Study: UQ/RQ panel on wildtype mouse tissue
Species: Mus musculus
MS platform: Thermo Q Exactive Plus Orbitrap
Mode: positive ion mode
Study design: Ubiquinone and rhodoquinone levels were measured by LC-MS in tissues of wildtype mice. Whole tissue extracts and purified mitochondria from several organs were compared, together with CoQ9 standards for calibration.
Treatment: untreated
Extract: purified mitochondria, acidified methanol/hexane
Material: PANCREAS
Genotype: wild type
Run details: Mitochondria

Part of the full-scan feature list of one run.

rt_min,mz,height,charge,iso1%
0.21,844.594,2.5e4,-,-
0.21,848.571,3.0e4,-,-
0.22,878.558,5.3e4,-,-
0.22,826.584,3.4e4,-,-
0.22,856.580,2.8e4,-,-
0.22,844.504,2.8e4,1,66
0.23,878.544,5.7e4,-,-
0.23,834.261,2.6e4,-,-
0.23,855.575,2.4e4,-,-
0.23,851.565,2.7e4,-,-
0.23,749.531,3.8e4,-,-
0.23,817.563,2.6e4,-,-
0.23,748.602,7.9e4,1,32
0.23,879.515,2.8e4,-,-
0.24,927.521,2.9e4,-,-
0.24,939.458,2.4e4,-,-
0.24,928.612,5.5e4,-,-
0.24,834.495,4.4e4,-,-
0.24,760.809,3.4e4,-,-
0.24,828.536,2.8e4,-,-
0.24,929.597,3.3e4,-,-
0.24,831.552,2.7e4,-,-
0.25,733.593,2.5e4,-,-
0.25,907.621,5.7e4,-,-
0.25,815.542,3.0e4,-,-
0.25,797.574,2.4e4,-,-
0.26,932.495,3.6e4,-,-
0.26,866.589,2.4e4,-,-
0.26,928.611,5.9e4,-,-
0.27,816.698,5.0e4,-,-
0.27,848.570,3.4e4,-,-
0.27,852.501,2.6e4,-,-
0.27,850.568,5.1e4,-,-
0.27,749.534,3.8e4,-,-
0.27,748.533,4.8e4,-,-
0.27,874.722,4.4e4,-,-
0.27,856.577,2.6e4,-,-
0.28,816.678,4.8e4,-,-
0.28,882.494,3.5e4,-,-
0.29,834.257,2.6e4,-,-
0.29,927.525,3.3e4,-,-
0.29,878.538,5.7e4,-,-
0.29,912.556,3.8e4,-,-
0.29,844.502,2.6e4,-,-
0.30,749.510,3.6e4,-,-
0.30,908.515,2.4e4,-,-
0.30,852.540,2.4e4,-,-
0.30,875.743,2.7e4,-,-
0.31,719.559,4.1e4,-,-
0.31,822.544,4.0e4,-,-
0.31,929.583,4.0e4,1,57
0.31,851.570,3.3e4,-,-
0.31,883.507,2.8e4,-,-
0.31,926.519,5.5e4,-,-
0.32,892.456,4.4e4,-,-
0.32,761.298,2.3e4,-,-
0.32,929.597,3.3e4,-,-
0.32,836.281,2.6e4,-,-
0.32,748.602,7.1e4,-,-
0.32,928.580,5.4e4,-,-
0.32,833.598,2.8e4,-,-
0.32,733.585,2.7e4,-,-
0.32,875.729,2.5e4,-,-
0.33,834.260,2.9e4,-,-
0.33,828.536,2.9e4,-,-
0.33,834.491,4.2e4,-,-
0.33,749.533,3.5e4,-,-
0.33,844.587,3.2e4,-,-
0.33,872.568,3.8e4,-,-
0.33,826.573,2.6e4,1,63
0.34,850.551,5.6e4,-,-
0.34,928.609,6.2e4,-,-
0.34,892.457,4.7e4,-,-
0.34,966.486,2.6e4,-,-
0.34,926.538,5.5e4,-,-
0.34,820.581,3.4e4,-,-
0.35,886.549,5.8e4,-,-
0.35,912.583,4.1e4,-,-
0.35,863.542,6.4e4,1,56
0.35,820.569,3.5e4,-,-
0.35,749.598,2.8e4,-,-
0.35,879.524,2.9e4,-,-
0.35,893.452,2.8e4,-,-
0.36,760.874,4.5e4,-,-
0.36,944.481,3.5e4,-,-
0.36,835.497,2.7e4,-,-
0.37,875.737,3.2e4,-,-
0.37,844.504,2.3e4,-,-
0.37,878.542,5.6e4,-,-
0.37,749.604,2.4e4,-,-
0.38,883.519,2.9e4,-,-
0.38,836.281,2.6e4,-,-
0.38,912.558,3.7e4,-,-
0.39,928.613,5.3e4,-,-
0.39,816.697,5.3e4,-,-
0.39,815.540,3.3e4,-,-
0.39,851.572,3.3e4,-,-
0.39,834.239,2.6e4,-,-
0.39,945.454,2.4e4,-,-
0.39,926.521,5.3e4,-,-
0.39,836.213,3.2e4,-,-
0.39,830.553,2.4e4,-,-
0.40,893.468,2.8e4,-,-
0.40,834.491,3.9e4,-,-
0.40,932.504,3.3e4,-,-
0.41,850.568,5.2e4,-,-
0.41,864.550,3.5e4,-,-
0.41,890.464,8.4e4,-,-
0.41,891.444,5.4e4,-,-
0.41,873.564,2.7e4,-,-
0.42,886.554,5.7e4,-,-
0.42,932.496,3.4e4,-,-
0.42,820.573,3.2e4,-,-
0.42,927.524,3.0e4,-,-
0.42,848.573,3.3e4,-,-
0.42,879.509,2.7e4,-,-
0.43,912.586,3.9e4,-,-
0.43,882.502,2.7e4,-,-
0.43,868.575,2.5e4,-,-
0.43,891.470,4.1e4,-,-
0.43,892.454,4.0e4,-,-
0.43,929.590,3.5e4,-,-
0.44,850.553,5.2e4,-,-
0.44,944.488,3.1e4,-,-
0.44,733.581,2.7e4,-,-
0.44,852.507,2.5e4,-,-
0.44,932.508,2.3e4,-,-
0.44,862.521,6.9e4,-,-
0.44,863.541,6.0e4,-,-
0.44,753.564,3.8e4,-,-
0.44,854.588,3.8e4,-,-
0.44,901.538,2.8e4,-,-
0.44,966.481,2.6e4,1,81
0.45,929.559,2.8e4,-,-
0.45,749.536,3.8e4,-,-
0.45,943.481,3.1e4,-,-
0.45,650.396,3.0e4,-,-
0.45,879.531,2.7e4,-,-
0.45,828.542,2.8e4,-,-
0.45,939.476,2.6e4,-,-
0.45,996.507,2.5e4,-,-
0.45,863.534,6.2e4,-,-
0.45,827.569,3.3e4,-,-
0.45,672.409,2.5e4,-,-
0.45,723.509,2.4e4,-,-
0.46,703.557,2.8e4,-,-
0.46,883.519,2.5e4,-,-
0.46,694.425,2.4e4,-,-
0.46,890.614,5.6e4,-,-
0.46,804.565,3.9e4,-,-
0.46,850.556,4.8e4,-,-
0.46,857.576,2.4e4,-,-
0.47,881.493,4.8e4,-,-
0.47,848.558,2.5e4,-,-
0.47,880.596,3.7e4,-,-
0.47,901.560,2.4e4,-,-
0.47,749.600,7.8e4,-,-
0.47,755.551,3.1e4,-,-
0.47,864.637,7.2e4,1,52
0.47,833.584,6.4e4,-,-
0.47,862.534,5.6e4,-,-
0.47,620.437,5.2e4,-,-
0.47,800.600,4.2e4,-,-
0.47,803.636,3.6e4,-,-
0.47,621.386,2.9e4,-,-
0.47,728.558,6.4e4,1,38
0.47,884.746,5.6e4,1,63
0.47,778.560,5.5e4,-,-
0.47,856.580,4.4e4,-,-
0.47,922.719,4.3e4,-,-
0.47,789.314,4.2e4,-,-
0.47,678.475,4.1e4,1,50
0.47,692.519,3.6e4,-,-
0.47,672.525,2.8e4,1,65
0.48,772.617,7.7e4,1,54
0.48,826.577,7.1e4,-,-
0.48,734.842,6.9e4,-,-
0.48,952.776,6.5e4,1,61
0.48,734.779,6.3e4,-,-
0.48,762.887,6.0e4,-,-
0.48,749.530,5.4e4,-,-
0.48,890.593,4.9e4,-,-
0.48,761.818,4.7e4,-,-
0.48,858.722,4.1e4,1,53
0.48,914.761,3.9e4,-,-
0.48,824.612,3.9e4,-,-
0.48,866.656,3.3e4,-,-
0.48,940.771,3.3e4,-,-
0.48,978.786,2.9e4,-,-
0.48,616.463,2.8e4,-,-
0.48,660.488,2.3e4,-,-
0.48,754.549,6.1e4,-,-
0.48,734.352,4.7e4,-,-
0.48,898.729,4.2e4,-,-
0.48,708.494,4.2e4,-,-
0.48,854.570,4.1e4,-,-
0.48,976.774,3.6e4,-,-
0.48,606.370,3.3e4,-,-
0.48,950.758,3.2e4,-,-
0.48,872.718,3.0e4,-,-
0.48,706.547,2.8e4,-,-
0.48,688.519,2.7e4,-,-
0.48,781.591,6.6e4,-,-
0.48,802.645,6.3e4,-,-
0.48,717.527,6.0e4,-,-
0.48,820.603,4.9e4,-,-
0.48,653.415,4.3e4,-,-
0.48,634.452,4.2e4,1,50
0.48,929.579,4.0e4,-,-
0.48,644.496,3.8e4,-,-
0.48,752.223,3.5e4,-,-
0.48,862.643,2.9e4,-,-
0.48,643.403,2.8e4,-,-
0.48,642.515,2.4e4,-,-
0.48,696.437,7.7e4,1,44
0.48,907.613,7.3e4,-,-
0.48,983.696,5.7e4,1,66
0.48,955.681,5.1e4,1,63
0.48,834.239,2.7e4,-,-
0.48,772.506,3.1e4,-,-
0.48,801.679,2.9e4,-,-
0.48,692.407,2.5e4,-,-
0.49,928.582,7.2e4,-,-
0.49,981.692,7.0e4,-,-
0.49,804.561,4.3e4,-,-
0.49,882.509,2.8e4,-,-
0.49,883.513,2.6e4,-,-
0.49,648.381,2.4e4,-,-
0.49,618.211,2.4e4,-,-
0.49,850.565,5.7e4,-,-
0.49,799.546,2.6e4,-,-
0.49,872.559,4.0e4,-,-
0.49,857.579,2.4e4,-,-
0.50,740.531,5.4e4,-,-
0.50,753.560,4.0e4,-,-
0.50,851.550,3.3e4,-,-
0.50,932.495,3.2e4,-,-
0.50,749.529,4.2e4,-,-
0.50,873.567,3.0e4,-,-
0.50,893.473,2.5e4,-,-
0.50,863.547,6.0e4,-,-
0.50,944.482,3.4e4,-,-
0.51,862.530,8.0e4,-,-
0.51,880.510,4.8e4,-,-
0.51,912.585,4.0e4,-,-
0.51,930.584,2.7e4,-,-
0.51,886.551,6.4e4,-,-
0.51,820.584,3.8e4,-,-
0.51,864.547,4.1e4,-,-
0.51,852.527,2.6e4,-,-
0.51,828.518,2.9e4,-,-
0.51,928.608,5.4e4,-,-
0.52,912.558,3.5e4,-,-
0.52,891.443,5.3e4,1,82
0.52,831.556,2.7e4,-,-
0.52,927.526,2.7e4,-,-
0.52,907.590,6.6e4,-,-
0.52,890.594,4.2e4,-,-
0.52,749.611,2.7e4,-,-
0.52,826.585,3.9e4,-,-
0.52,749.597,3.3e4,-,-
0.52,848.558,2.6e4,-,-
0.52,894.459,2.5e4,-,-
0.52,772.517,2.5e4,-,-
0.53,835.602,8.4e4,-,-
0.53,943.490,4.2e4,-,-
0.53,828.545,2.8e4,-,-
0.53,856.572,2.5e4,-,-
0.53,968.493,2.6e4,-,-
0.54,880.585,3.5e4,-,-
0.55,834.252,2.8e4,-,-
0.57,760.225,4.8e4,-,-
0.57,815.712,3.1e4,-,-
0.58,882.497,3.4e4,-,-
0.58,929.510,2.6e4,1,68
0.58,864.562,2.6e4,-,-
0.58,932.520,3.5e4,-,-
0.58,816.549,3.2e4,-,-
0.59,835.517,2.8e4,-,-
0.59,880.488,5.7e4,-,-
0.59,732.586,3.3e4,-,-
0.59,896.466,2.4e4,-,-
0.60,834.512,6.4e4,-,-
0.60,884.534,3.0e4,-,-
0.61,796.572,3.2e4,-,-
0.61,908.507,2.7e4,-,-
0.61,927.524,3.1e4,-,-
0.62,835.507,2.6e4,-,-
0.62,820.572,2.8e4,-,-
0.62,749.529,2.8e4,-,-
0.62,851.576,2.4e4,-,-
0.62,816.567,4.7e4,1,48
0.62,932.498,3.1e4,-,-
0.63,875.729,2.5e4,-,-
0.63,798.533,3.2e4,-,-
0.63,912.560,3.1e4,-,-
0.63,850.555,5.0e4,-,-
0.63,743.542,6.9e4,-,-
0.63,928.581,5.9e4,-,-
0.63,708.498,3.1e4,-,-
0.64,822.554,3.5e4,-,-
0.64,820.586,2.9e4,-,-
0.64,834.254,2.7e4,-,-
0.64,833.586,2.6e4,-,-
0.64,800.616,2.6e4,-,-
0.64,846.540,2.4e4,-,-
0.64,601.521,4.1e4,-,-
0.64,760.808,4.0e4,-,-
0.64,844.585,3.2e4,-,-
0.64,893.454,2.8e4,-,-
0.64,826.588,2.7e4,-,-
0.64,882.486,2.9e4,-,-
0.64,678.467,2.8e4,1,31
0.64,802.644,2.4e4,-,-
0.64,864.548,4.2e4,-,-
0.64,901.535,2.7e4,-,-
0.65,700.528,8.5e4,1,43
0.65,727.545,6.8e4,-,-
0.65,716.528,6.0e4,-,-
0.65,890.463,8.0e4,-,-
0.65,816.695,5.3e4,-,-
0.65,900.547,3.3e4,-,-
0.65,749.598,3.2e4,-,-
0.65,828.518,2.8e4,-,-
0.65,625.320,2.7e4,-,-
0.66,732.578,6.6e4,-,-
0.66,880.591,4.5e4,-,-
0.66,728.558,3.6e4,-,-
0.66,912.584,3.3e4,-,-
0.66,634.751,2.4e4,-,-
0.66,738.543,5.3e4,-,-
0.66,815.541,3.2e4,-,-
0.66,848.576,3.2e4,-,-
0.66,820.573,3.7e4,-,-
0.66,822.548,3.6e4,-,-
0.66,717.526,3.1e4,-,-
0.66,851.563,2.3e4,-,-
0.67,890.436,8.3e4,-,-
0.67,815.680,7.9e4,-,-
0.67,852.515,3.1e4,-,-
0.67,968.488,2.7e4,-,-
0.67,616.465,5.1e4,-,-
0.67,931.505,3.9e4,-,-
0.67,944.482,3.3e4,-,-
0.67,966.482,2.6e4,-,-
0.68,878.561,5.2e4,-,-
0.68,760.808,3.5e4,-,-
0.68,834.490,3.5e4,-,-
0.68,875.737,3.4e4,-,-
0.68,807.582,3.1e4,-,-
0.68,656.564,2.5e4,-,-
0.68,907.621,5.7e4,-,-
0.68,749.528,2.6e4,-,-
0.68,890.462,8.0e4,-,-
0.68,878.541,5.2e4,-,-
0.68,880.582,4.6e4,-,-
0.68,852.497,2.7e4,1,67
0.69,781.590,4.1e4,-,-
0.69,772.620,3.5e4,-,-
0.69,816.676,5.3e4,-,-
0.69,844.588,3.0e4,-,-
0.69,739.542,2.8e4,-,-
0.70,674.507,2.6e4,-,-
0.70,931.517,6.3e4,-,-
0.70,912.556,3.3e4,-,-
0.70,882.483,3.1e4,-,-
0.70,863.550,6.5e4,1,60
0.70,880.510,5.3e4,-,-
0.70,890.596,4.0e4,-,-
0.70,704.559,3.4e4,-,-
0.70,852.547,2.5e4,-,-
0.71,891.468,3.6e4,-,-
0.71,918.543,3.0e4,-,-
0.71,881.490,5.8e4,-,-
0.71,833.586,4.2e4,-,-
0.71,807.570,2.7e4,-,-
0.71,722.500,2.5e4,-,-
0.71,928.581,6.5e4,-,-
0.71,890.615,4.6e4,-,-
0.71,771.572,3.8e4,-,-
0.71,827.567,2.6e4,-,-
0.72,874.728,5.7e4,-,-
0.72,958.527,3.4e4,-,-
0.72,932.498,3.3e4,-,-
0.72,816.694,5.7e4,-,-
0.72,760.873,4.4e4,-,-
0.72,933.531,3.6e4,-,-
0.72,732.568,6.8e4,1,36
0.72,734.669,6.5e4,-,-
0.72,819.598,5.5e4,-,-
0.72,734.778,2.8e4,-,-
0.72,907.590,7.6e4,-,-
0.72,820.587,3.7e4,-,-
0.72,882.510,3.2e4,-,-
0.73,903.587,7.5e4,-,-
0.73,873.570,2.3e4,-,-
0.73,928.608,7.7e4,-,-
0.73,912.582,4.8e4,-,-
0.73,760.808,4.5e4,-,-
0.73,854.587,3.8e4,-,-
